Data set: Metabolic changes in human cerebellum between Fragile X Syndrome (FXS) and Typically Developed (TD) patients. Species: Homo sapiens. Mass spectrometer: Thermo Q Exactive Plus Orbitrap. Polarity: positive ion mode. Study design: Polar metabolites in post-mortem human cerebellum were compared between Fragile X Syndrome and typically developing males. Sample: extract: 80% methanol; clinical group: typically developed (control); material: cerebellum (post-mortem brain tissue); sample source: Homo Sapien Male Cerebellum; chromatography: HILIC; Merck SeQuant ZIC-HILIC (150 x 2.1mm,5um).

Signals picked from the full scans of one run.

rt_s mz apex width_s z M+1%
460 163.071 3.6e4 10 - -
460 228.123 3.4e4 38 - -
460 211.169 3.2e4 29 - -
460 900.558 3.0e4 13 - -
460 300.202 1.8e4 16 - -
462 314.084 9.1e4 9 - -
462 74.095 5.4e4 58 - -
462 265.104 4.6e4 41 - -
462 330.059 3.5e4 7 - -
462 230.114 3.2e4 16 - -
462 171.142 2.2e4 20 - -
462 209.154 2.0e4 9 - -
463 173.092 9.5e4 12 - -
463 280.033 6.0e4 6 - -
463 686.201 4.2e4 28 - -
463 234.108 2.4e4 10 - -
465 160.984 8.2e4 16 - -
465 128.954 5.7e4 10 - -
465 142.134 5.0e4 37 - -
465 122.086 4.4e4 9 - -
465 346.124 3.4e4 7 - -
465 78.956 2.9e4 6 - -
465 117.139 2.1e4 6 - -
466 139.988 1.8e5 12 - -
466 146.980 1.0e5 15 - -
466 164.067 8.9e4 80 - -
466 144.928 6.9e4 9 - -
466 122.077 5.4e4 29 - -
466 116.962 3.9e4 12 - -
466 164.136 3.1e4 34 - -
466 155.118 3.0e4 34 - -
466 138.091 2.6e4 20 - -
468 123.055 2.3e5 125 - -
468 106.087 2.3e5 16 - -
468 89.108 1.3e5 12 - -
468 351.158 1.2e5 13 - -
468 181.014 4.6e4 9 - -
468 125.038 2.9e4 61 - -
468 204.098 2.8e4 16 - -
468 73.077 2.2e4 18 - -
469 332.095 2.2e5 9 - -
469 292.103 1.9e5 10 - -
469 279.048 1.3e5 10 - -
469 381.079 8.8e4 9 - -
469 348.069 8.4e4 7 - -
469 445.165 7.6e4 7 - -
469 84.045 6.9e4 6 - -
469 238.994 5.7e4 7 - -
469 122.077 4.9e4 18 - -
469 161.092 4.8e4 9 - -
469 75.056 3.8e4 28 - -
470 180.003 1.5e5 7 - -
470 365.105 1.2e5 9 - -
470 317.025 8.6e4 7 - -
472 216.008 1.9e5 9 - -
472 219.134 1.6e5 7 - -
472 273.108 1.2e5 6 - -
472 251.017 1.1e5 6 - -
472 172.986 8.2e4 7 - -
491 111.020 1.3e5 12 - -
492 81.045 1.3e5 26 - -
493 204.087 2.3e5 10 - -
493 144.066 1.8e5 10 - -
493 152.032 1.7e5 6 - -
493 148.097 1.2e5 26 - -
495 130.057 1.6e5 12 - -
495 246.018 1.5e5 12 - -
495 328.011 1.4e5 16 - -
495 130.002 7.0e4 12 - -
496 198.017 1.3e5 32 - -
496 200.033 1.2e5 10 - -
496 367.150 9.7e4 6 - -
496 419.087 8.5e4 10 - -
496 239.149 7.4e4 81 - -
496 420.015 6.9e4 10 - -
496 200.013 5.5e4 20 - -
496 111.075 5.0e4 6 - -
496 383.217 4.2e4 28 - -
496 157.074 4.1e4 10 - -
498 522.120 2.3e5 10 - -
498 131.047 2.3e5 12 - -
498 293.145 2.0e5 13 - -
498 773.077 1.6e5 7 - -
498 143.049 1.4e5 10 - -
498 127.022 1.1e5 7 - -
498 544.102 1.0e5 12 - -
498 932.480 6.3e4 7 - -
498 161.111 5.5e4 16 - -
498 159.149 5.1e4 26 - -
498 279.101 4.9e4 25 - -
498 398.265 4.3e4 10 - -
499 157.080 2.3e5 17 - -
499 108.012 1.8e5 10 - -
499 523.048 1.7e5 10 - -
499 220.082 1.4e5 13 - -
499 147.087 1.3e5 10 - -
499 147.056 8.8e4 10 - -
499 147.091 8.0e4 12 - -
499 116.053 7.8e4 93 - -
499 91.030 6.8e4 87 - -
